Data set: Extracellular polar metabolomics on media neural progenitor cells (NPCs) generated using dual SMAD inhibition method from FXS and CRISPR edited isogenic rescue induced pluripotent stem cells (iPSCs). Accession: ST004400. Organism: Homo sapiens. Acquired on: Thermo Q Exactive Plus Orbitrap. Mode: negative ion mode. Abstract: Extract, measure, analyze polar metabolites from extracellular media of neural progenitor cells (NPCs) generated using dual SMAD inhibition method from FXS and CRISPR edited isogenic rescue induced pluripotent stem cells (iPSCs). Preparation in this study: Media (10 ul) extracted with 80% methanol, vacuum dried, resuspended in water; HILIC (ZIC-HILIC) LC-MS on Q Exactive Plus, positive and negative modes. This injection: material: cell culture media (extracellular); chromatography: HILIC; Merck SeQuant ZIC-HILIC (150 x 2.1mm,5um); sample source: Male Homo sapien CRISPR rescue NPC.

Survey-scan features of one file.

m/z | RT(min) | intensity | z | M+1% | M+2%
257.033 | 7.70 | 1.7e5 | - | - | -
156.056 | 7.70 | 1.5e5 | - | - | -
276.997 | 7.70 | 1.4e5 | - | - | -
96.055 | 7.70 | 1.2e5 | - | - | -
252.101 | 7.70 | 1.1e5 | - | - | -
191.093 | 7.70 | 1.0e5 | - | - | -
146.024 | 7.70 | 9.5e4 | - | - | -
148.062 | 7.70 | 8.9e4 | - | - | -
103.002 | 7.70 | 8.8e4 | - | - | -
220.083 | 7.70 | 8.4e4 | - | - | -
185.111 | 7.70 | 8.4e4 | - | - | -
256.989 | 7.70 | 8.1e4 | - | - | -
95.009 | 7.70 | 7.4e4 | - | - | -
222.078 | 7.70 | 7.1e4 | - | - | -
234.099 | 7.70 | 6.6e4 | - | - | -
154.050 | 7.70 | 5.6e4 | - | - | -
255.822 | 7.71 | 6.4e5 | - | - | -
221.842 | 7.71 | 7.3e4 | - | - | -
94.982 | 7.73 | 1.7e5 | - | - | -
303.921 | 7.73 | 9.8e4 | - | - | -
275.000 | 7.73 | 3.8e5 | 1 | 5 | -
305.918 | 7.73 | 6.4e4 | - | - | -
95.012 | 7.75 | 5.7e5 | - | - | -
239.023 | 7.75 | 3.7e5 | 1 | 10 | 2
217.018 | 7.75 | 1.9e5 | - | - | -
212.020 | 7.75 | 1.6e5 | - | - | -
123.901 | 7.75 | 1.1e5 | - | - | -
370.987 | 7.75 | 1.0e5 | - | - | -
116.070 | 7.78 | 5.8e5 | - | - | -
73.028 | 7.78 | 5.8e5 | - | - | -
382.075 | 7.78 | 2.6e5 | - | - | -
233.043 | 7.78 | 1.6e5 | - | - | -
300.130 | 7.78 | 1.1e5 | - | - | -
259.091 | 7.78 | 6.9e4 | - | - | -
235.040 | 7.78 | 5.9e4 | - | - | -
120.055 | 7.80 | 6.3e5 | - | - | -
108.019 | 7.80 | 4.1e5 | - | - | -
99.019 | 7.80 | 3.1e5 | - | - | -
144.056 | 7.80 | 3.0e5 | - | - | -
111.007 | 7.80 | 2.4e5 | - | - | -
119.024 | 7.80 | 2.0e5 | - | - | -
135.055 | 7.80 | 1.7e5 | - | - | -
108.038 | 7.80 | 1.7e5 | - | - | -
191.057 | 7.80 | 1.6e5 | - | - | -
174.066 | 7.80 | 1.6e5 | - | - | -
133.059 | 7.80 | 1.5e5 | - | - | -
203.093 | 7.80 | 1.5e5 | - | - | -
120.019 | 7.80 | 1.5e5 | - | - | -
294.013 | 7.80 | 1.4e5 | - | - | -
183.067 | 7.80 | 1.4e5 | - | - | -
166.050 | 7.80 | 1.2e5 | - | - | -
158.035 | 7.80 | 1.1e5 | - | - | -
147.055 | 7.80 | 1.0e5 | - | - | -
199.061 | 7.80 | 8.2e4 | - | - | -
295.014 | 7.80 | 6.9e4 | - | - | -
278.116 | 7.80 | 6.9e4 | - | - | -
268.095 | 7.80 | 6.4e4 | - | - | -
245.114 | 7.80 | 5.9e4 | - | - | -
295.103 | 7.80 | 1.2e5 | - | - | -
141.018 | 7.82 | 4.5e5 | - | - | -
72.008 | 7.82 | 3.5e5 | - | - | -
154.054 | 7.82 | 2.2e5 | - | - | -
205.159 | 7.82 | 1.2e5 | - | - | -
154.086 | 7.82 | 1.1e5 | - | - | -
200.053 | 7.82 | 9.5e4 | - | - | -
383.078 | 7.83 | 6.2e4 | - | - | -
211.075 | 7.85 | 5.6e5 | - | - | -
176.043 | 7.85 | 5.4e5 | - | - | -
328.028 | 7.85 | 1.8e5 | - | - | -
406.005 | 7.85 | 9.6e4 | - | - | -
292.016 | 7.85 | 9.1e4 | - | - | -
146.024 | 7.85 | 8.3e4 | - | - | -
165.066 | 7.85 | 7.4e4 | - | - | -
133.991 | 7.85 | 6.9e4 | - | - | -
340.070 | 7.85 | 6.7e4 | - | - | -
130.035 | 7.85 | 6.0e4 | - | - | -
306.087 | 7.85 | 5.6e4 | - | - | -
114.026 | 7.87 | 5.7e5 | - | - | -
207.080 | 7.87 | 1.4e5 | - | - | -
306.100 | 7.87 | 1.4e5 | - | - | -
140.001 | 7.87 | 1.0e5 | - | - | -
119.047 | 7.87 | 9.7e4 | - | - | -
78.973 | 7.87 | 9.5e4 | - | - | -
248.065 | 7.87 | 6.8e4 | - | - | -
316.115 | 7.89 | 3.4e5 | 1 | 12 | -
376.082 | 7.89 | 2.1e5 | - | - | -
135.011 | 7.89 | 1.9e5 | - | - | -
135.029 | 7.89 | 1.7e5 | - | - | -
353.089 | 7.89 | 1.6e5 | 1 | 10 | -
238.127 | 7.89 | 1.6e5 | - | - | -
295.096 | 7.89 | 1.5e5 | 1 | 11 | -
394.092 | 7.89 | 1.5e5 | - | - | -
412.103 | 7.89 | 1.2e5 | - | - | -
181.060 | 7.89 | 1.0e5 | - | - | -
138.019 | 7.89 | 7.8e4 | - | - | -
152.082 | 7.89 | 6.6e4 | - | - | -
215.134 | 7.89 | 6.5e4 | - | - | -
368.126 | 7.89 | 5.9e4 | - | - | -
238.083 | 7.90 | 8.2e4 | - | - | -
367.047 | 7.90 | 5.6e4 | - | - | -
196.072 | 7.92 | 6.7e5 | - | - | -
147.029 | 7.92 | 2.0e5 | - | - | -
110.974 | 7.92 | 1.7e5 | - | - | -
180.033 | 7.92 | 1.6e5 | - | - | -
166.017 | 7.92 | 1.6e5 | - | - | -
210.088 | 7.92 | 1.0e5 | - | - | -
262.093 | 7.92 | 8.8e4 | - | - | -
138.055 | 7.92 | 7.6e4 | - | - | -
227.992 | 7.92 | 6.9e4 | - | - | -
136.050 | 7.94 | 6.9e5 | - | - | -
137.035 | 7.94 | 6.3e5 | - | - | -
154.068 | 7.94 | 4.1e5 | - | - | -
335.129 | 7.94 | 2.3e5 | - | - | -
108.055 | 7.94 | 2.3e5 | - | - | -
160.051 | 7.94 | 2.0e5 | - | - | -
116.927 | 7.94 | 2.0e5 | - | - | -
174.066 | 7.94 | 1.4e5 | - | - | -
154.081 | 7.94 | 1.3e5 | - | - | -
154.123 | 7.94 | 1.3e5 | - | - | -
188.057 | 7.94 | 1.3e5 | - | - | -
164.071 | 7.94 | 1.2e5 | - | - | -
226.083 | 7.94 | 1.2e5 | - | - | -
108.038 | 7.94 | 1.2e5 | - | - | -
153.016 | 7.94 | 1.2e5 | - | - | -
171.102 | 7.94 | 1.1e5 | - | - | -
365.052 | 7.94 | 9.3e4 | - | - | -
246.099 | 7.94 | 9.2e4 | - | - | -
188.093 | 7.94 | 8.8e4 | - | - | -
190.061 | 7.94 | 8.4e4 | - | - | -
160.990 | 7.94 | 7.4e4 | - | - | -
317.000 | 7.94 | 6.6e4 | - | - | -
280.095 | 7.94 | 6.5e4 | - | - | -
496.179 | 7.94 | 6.0e4 | - | - | -
221.067 | 7.94 | 6.0e4 | - | - | -
133.051 | 7.96 | 5.0e5 | - | - | -
130.040 | 7.96 | 4.9e5 | - | - | -
217.082 | 7.96 | 3.8e5 | - | - | -
198.078 | 7.96 | 2.6e5 | - | - | -
183.067 | 7.96 | 2.1e5 | - | - | -
213.089 | 7.96 | 2.1e5 | - | - | -
146.071 | 7.96 | 2.0e5 | - | - | -
210.078 | 7.96 | 2.0e5 | - | - | -
144.056 | 7.96 | 1.9e5 | - | - | -
173.957 | 7.96 | 1.8e5 | - | - | -
133.040 | 7.96 | 1.8e5 | - | - | -
154.071 | 7.96 | 1.5e5 | - | - | -
153.030 | 7.96 | 1.4e5 | - | - | -
244.083 | 7.96 | 1.0e5 | - | - | -
177.040 | 7.96 | 9.6e4 | - | - | -
154.041 | 7.96 | 9.4e4 | - | - | -
223.008 | 7.96 | 7.8e4 | - | - | -
180.077 | 7.96 | 6.9e4 | - | - | -
244.119 | 7.96 | 6.3e4 | - | - | -
231.099 | 7.96 | 6.2e4 | - | - | -
294.014 | 7.96 | 5.9e4 | - | - | -
176.082 | 7.96 | 5.9e4 | - | - | -
349.094 | 7.96 | 5.6e4 | - | - | -
463.093 | 7.97 | 1.6e5 | - | - | -
120.995 | 7.99 | 3.3e5 | - | - | -
242.052 | 7.99 | 2.3e5 | - | - | -
417.188 | 7.99 | 2.0e5 | 1 | 37 | -
298.990 | 7.99 | 1.8e5 | - | - | -
280.979 | 7.99 | 1.3e5 | - | - | -
112.050 | 7.99 | 1.1e5 | - | - | -
180.041 | 7.99 | 1.1e5 | - | - | -
268.104 | 7.99 | 1.1e5 | - | - | -
307.085 | 7.99 | 1.0e5 | - | - | -
131.090 | 7.99 | 9.4e4 | - | - | -
203.001 | 7.99 | 9.2e4 | - | - | -
473.240 | 7.99 | 6.6e4 | 1 | 27 | -
247.063 | 7.99 | 6.5e4 | - | - | -
327.180 | 7.99 | 6.3e4 | - | - | -
227.068 | 7.99 | 5.7e4 | - | - | -
282.033 | 7.99 | 2.2e5 | - | - | -
479.053 | 7.99 | 6.2e4 | - | - | -
118.979 | 8.01 | 6.3e5 | - | - | -
148.990 | 8.01 | 5.2e5 | - | - | -
169.097 | 8.01 | 4.6e5 | - | - | -
282.065 | 8.01 | 4.5e5 | - | - | -
99.044 | 8.01 | 3.2e5 | - | - | -
139.006 | 8.01 | 2.1e5 | - | - | -
349.162 | 8.01 | 1.9e5 | 1 | 35 | -
163.049 | 8.01 | 1.7e5 | - | - | -
94.991 | 8.01 | 1.4e5 | - | - | -
549.174 | 8.01 | 1.4e5 | - | - | -
191.056 | 8.01 | 1.2e5 | - | - | -
148.014 | 8.01 | 1.0e5 | - | - | -
122.071 | 8.01 | 9.6e4 | - | - | -
262.083 | 8.01 | 9.1e4 | - | - | -
174.954 | 8.01 | 7.6e4 | - | - | -
226.109 | 8.01 | 7.3e4 | - | - | -
298.105 | 8.01 | 6.8e4 | - | - | -
390.144 | 8.01 | 5.7e4 | - | - | -
438.985 | 8.02 | 1.2e5 | 1 | 18 | -
298.156 | 8.02 | 8.1e4 | - | - | -
99.007 | 8.04 | 4.3e5 | - | - | -
417.155 | 8.04 | 3.4e5 | 1 | 25 | -
265.148 | 8.04 | 2.7e5 | - | - | -
220.101 | 8.04 | 2.2e5 | - | - | -
79.956 | 8.04 | 1.9e5 | - | - | -
127.039 | 8.04 | 1.6e5 | - | - | -
193.090 | 8.04 | 1.4e5 | - | - | -
385.116 | 8.04 | 1.3e5 | - | - | -
96.008 | 8.04 | 1.2e5 | - | - | -
178.072 | 8.04 | 1.0e5 | - | - | -
323.098 | 8.04 | 1.0e5 | - | - | -
339.087 | 8.04 | 9.9e4 | - | - | -
329.097 | 8.04 | 8.9e4 | - | - | -
372.151 | 8.04 | 8.9e4 | - | - | -
491.232 | 8.04 | 5.9e4 | - | - | -
546.173 | 8.04 | 6.0e5 | - | - | -
367.125 | 8.04 | 1.5e5 | - | - | -
523.060 | 8.04 | 8.7e4 | 1 | 27 | -
149.044 | 8.06 | 5.1e5 | - | - | -
339.200 | 8.06 | 4.4e5 | - | - | -
221.012 | 8.06 | 3.2e5 | - | - | -
263.125 | 8.06 | 2.7e5 | - | - | -
322.113 | 8.06 | 2.5e5 | 1 | 12 | -
225.061 | 8.06 | 2.4e5 | - | - | -
200.038 | 8.06 | 2.2e5 | - | - | -
490.978 | 8.06 | 2.1e5 | 1 | 18 | 15
444.086 | 8.06 | 2.1e5 | - | - | -
312.172 | 8.06 | 1.9e5 | 1 | 29 | -
239.064 | 8.06 | 1.2e5 | - | - | -
277.033 | 8.06 | 1.1e5 | - | - | -
112.015 | 8.06 | 8.9e4 | - | - | -
194.905 | 8.06 | 8.3e4 | - | - | -
267.072 | 8.06 | 7.3e4 | - | - | -
269.249 | 8.06 | 6.3e4 | - | - | -
297.153 | 8.06 | 3.9e5 | - | - | -
360.011 | 8.06 | 3.0e5 | - | - | -
335.095 | 8.06 | 1.0e5 | - | - | -
78.965 | 8.08 | 5.0e5 | - | - | -
308.099 | 8.08 | 2.8e5 | - | - | -
229.083 | 8.08 | 2.4e5 | - | - | -
563.129 | 8.08 | 1.8e5 | 1 | 22 | -
143.082 | 8.08 | 1.7e5 | - | - | -
269.088 | 8.08 | 1.2e5 | - | - | -
185.111 | 8.08 | 9.4e4 | - | - | -
294.179 | 8.08 | 8.6e4 | - | - | -
239.035 | 8.08 | 6.5e4 | - | - | -
221.067 | 8.08 | 5.8e4 | - | - | -
283.069 | 8.08 | 5.6e4 | - | - | -
346.056 | 8.09 | 1.3e5 | - | - | -
427.072 | 8.09 | 1.3e5 | - | - | -
92.024 | 8.11 | 6.9e5 | - | - | -
159.067 | 8.11 | 6.3e5 | - | - | -
134.035 | 8.11 | 5.7e5 | - | - | -
186.078 | 8.11 | 5.6e5 | - | - | -
122.035 | 8.11 | 5.5e5 | - | - | -
105.045 | 8.11 | 5.0e5 | - | - | -
145.045 | 8.11 | 4.7e5 | - | - | -
124.050 | 8.11 | 4.5e5 | - | - | -
180.087 | 8.11 | 4.4e5 | - | - | -
102.026 | 8.11 | 4.1e5 | - | - | -
72.016 | 8.11 | 3.8e5 | - | - | -
110.035 | 8.11 | 3.7e5 | - | - | -
151.050 | 8.11 | 2.9e5 | - | - | -
210.078 | 8.11 | 2.9e5 | - | - | -
172.062 | 8.11 | 2.7e5 | - | - | -
475.166 | 8.11 | 2.3e5 | - | - | -
214.073 | 8.11 | 2.2e5 | - | - | -
146.035 | 8.11 | 2.1e5 | - | - | -
239.105 | 8.11 | 1.8e5 | - | - | -
120.019 | 8.11 | 1.7e5 | - | - | -
137.940 | 8.11 | 1.4e5 | - | - | -
81.033 | 8.11 | 1.4e5 | - | - | -
226.072 | 8.11 | 1.4e5 | - | - | -
140.034 | 8.11 | 1.1e5 | - | - | -
240.089 | 8.11 | 1.1e5 | - | - | -
265.020 | 8.11 | 1.1e5 | - | - | -
153.055 | 8.11 | 1.1e5 | - | - | -
251.105 | 8.11 | 9.3e4 | - | - | -
340.203 | 8.11 | 8.9e4 | - | - | -
122.060 | 8.11 | 8.4e4 | - | - | -
176.056 | 8.11 | 8.3e4 | - | - | -
264.100 | 8.11 | 8.0e4 | - | - | -
127.003 | 8.11 | 7.6e4 | - | - | -
282.111 | 8.11 | 7.5e4 | - | - | -
257.033 | 8.11 | 7.4e4 | - | - | -
285.110 | 8.11 | 7.3e4 | - | - | -
481.080 | 8.11 | 7.0e4 | - | - | -
254.104 | 8.11 | 6.7e4 | - | - | -
221.104 | 8.11 | 6.5e4 | - | - | -
231.088 | 8.11 | 6.5e4 | - | - | -
470.114 | 8.11 | 6.3e4 | - | - | -
233.067 | 8.11 | 6.2e4 | - | - | -
313.164 | 8.11 | 6.1e4 | - | - | -
264.109 | 8.11 | 6.0e4 | - | - | -
355.124 | 8.11 | 6.0e4 | - | - | -
227.051 | 8.11 | 5.7e4 | - | - | -
535.157 | 8.11 | 5.7e4 | - | - | -
529.134 | 8.11 | 5.6e4 | - | - | -
554.158 | 8.11 | 7.2e4 | - | - | -
243.030 | 8.11 | 6.5e4 | - | - | -
493.120 | 8.11 | 6.1e4 | - | - | -
145.116 | 8.13 | 5.8e5 | - | - | -
309.120 | 8.13 | 2.0e5 | - | - | -
248.080 | 8.13 | 1.7e5 | - | - | -
97.181 | 8.13 | 1.6e5 | - | - | -
139.039 | 8.13 | 1.5e5 | - | - | -
496.167 | 8.13 | 1.3e5 | 1 | 36 | -
78.973 | 8.13 | 1.1e5 | - | - | -
277.184 | 8.13 | 7.0e4 | - | - | -
281.027 | 8.13 | 6.0e4 | - | - | -
555.154 | 8.13 | 1.4e5 | - | - | -
456.984 | 8.13 | 9.8e4 | - | - | -
77.968 | 8.15 | 6.2e5 | - | - | -
84.044 | 8.15 | 6.2e5 | - | - | -
126.018 | 8.15 | 3.8e5 | - | - | -
126.002 | 8.15 | 3.6e5 | - | - | -
459.170 | 8.15 | 3.2e5 | 1 | 45 | -
144.029 | 8.15 | 3.2e5 | - | - | -
475.147 | 8.15 | 2.7e5 | - | - | -
128.047 | 8.15 | 2.6e5 | - | - | -
356.150 | 8.15 | 2.0e5 | - | - | -
494.168 | 8.15 | 1.7e5 | - | - | -
151.039 | 8.15 | 1.6e5 | - | - | -
89.036 | 8.15 | 1.1e5 | - | - | -
166.050 | 8.15 | 9.8e4 | - | - | -
224.067 | 8.15 | 9.1e4 | - | - | -
108.032 | 8.15 | 8.6e4 | - | - | -
236.077 | 8.15 | 8.4e4 | - | - | -
278.981 | 8.16 | 9.3e4 | - | - | -
495.164 | 8.18 | 6.6e5 | - | - | -
306.077 | 8.18 | 4.0e5 | - | - | -
333.111 | 8.18 | 3.4e5 | 1 | 11 | -
97.039 | 8.18 | 3.0e5 | - | - | -
99.055 | 8.18 | 2.8e5 | - | - | -
125.010 | 8.18 | 2.2e5 | - | - | -
383.100 | 8.18 | 1.9e5 | - | - | -
110.043 | 8.18 | 1.6e5 | - | - | -
137.023 | 8.18 | 1.6e5 | - | - | -
382.048 | 8.18 | 1.4e5 | 1 | 11 | -
332.115 | 8.18 | 1.4e5 | - | - | -
130.039 | 8.18 | 1.3e5 | - | - | -
171.077 | 8.18 | 1.1e5 | - | - | -
72.044 | 8.18 | 1.1e5 | - | - | -
129.057 | 8.18 | 6.6e4 | - | - | -
321.032 | 8.18 | 6.3e4 | - | - | -
232.937 | 8.18 | 6.1e4 | - | - | -
369.087 | 8.18 | 5.7e4 | - | - | -
432.129 | 8.18 | 1.7e5 | 1 | 17 | -
228.099 | 8.18 | 8.8e4 | - | - | -
482.168 | 8.18 | 8.1e4 | - | - | -
649.213 | 8.18 | 7.6e4 | - | - | -
382.104 | 8.18 | 5.9e4 | - | - | -
166.017 | 8.20 | 1.9e5 | - | - | -
128.039 | 8.20 | 1.9e5 | - | - | -
286.060 | 8.20 | 1.9e5 | - | - | -
315.101 | 8.20 | 1.9e5 | 1 | 12 | -
329.078 | 8.20 | 1.2e5 | - | - | -
461.170 | 8.20 | 8.0e4 | - | - | -
643.198 | 8.20 | 1.2e5 | 1 | 38 | -
458.126 | 8.20 | 9.5e4 | - | - | -
607.228 | 8.20 | 6.4e4 | - | - | -
145.005 | 8.22 | 6.1e5 | - | - | -
145.118 | 8.22 | 6.0e5 | - | - | -
79.956 | 8.22 | 2.6e5 | - | - | -
292.059 | 8.22 | 2.3e5 | - | - | -
253.083 | 8.22 | 1.9e5 | 1 | 24 | -
271.094 | 8.22 | 1.8e5 | - | - | -
321.024 | 8.22 | 1.5e5 | - | - | -
289.104 | 8.22 | 1.3e5 | 1 | 20 | -
329.087 | 8.22 | 1.3e5 | - | - | -
94.991 | 8.22 | 1.2e5 | - | - | -
252.100 | 8.22 | 8.4e4 | - | - | -
435.173 | 8.22 | 6.2e4 | - | - | -
266.116 | 8.22 | 5.7e4 | - | - | -
627.221 | 8.23 | 1.3e5 | 1 | 39 | 34
74.023 | 8.25 | 5.0e5 | - | - | -
145.073 | 8.25 | 4.5e5 | - | - | -
230.067 | 8.25 | 2.9e5 | - | - | -
291.131 | 8.25 | 2.8e5 | - | - | -
540.054 | 8.25 | 2.2e5 | - | - | -
211.072 | 8.25 | 2.1e5 | - | - | -
662.102 | 8.25 | 1.7e5 | 1 | 30 | -
201.019 | 8.25 | 1.7e5 | - | - | -
140.071 | 8.25 | 1.6e5 | - | - | -
186.040 | 8.25 | 1.3e5 | - | - | -
236.104 | 8.25 | 1.1e5 | - | - | -
142.037 | 8.25 | 9.3e4 | - | - | -
313.101 | 8.25 | 8.2e4 | - | - | -
254.115 | 8.25 | 7.7e4 | - | - | -
454.138 | 8.25 | 6.5e4 | - | - | -
412.159 | 8.25 | 6.0e4 | - | - | -
145.079 | 8.27 | 5.5e5 | - | - | -
272.078 | 8.27 | 5.3e5 | 1 | 15 | -
100.039 | 8.27 | 4.0e5 | - | - | -
481.164 | 8.27 | 3.6e5 | - | - | -
173.056 | 8.27 | 2.7e5 | - | - | -
191.019 | 8.27 | 2.3e5 | - | - | -
126.055 | 8.27 | 2.1e5 | - | - | -
127.045 | 8.27 | 2.0e5 | - | - | -
96.008 | 8.27 | 1.5e5 | - | - | -
96.044 | 8.27 | 1.2e5 | - | - | -
154.050 | 8.27 | 1.2e5 | - | - | -
148.068 | 8.27 | 1.0e5 | - | - | -
182.045 | 8.27 | 8.8e4 | - | - | -
329.125 | 8.27 | 6.9e4 | - | - | -
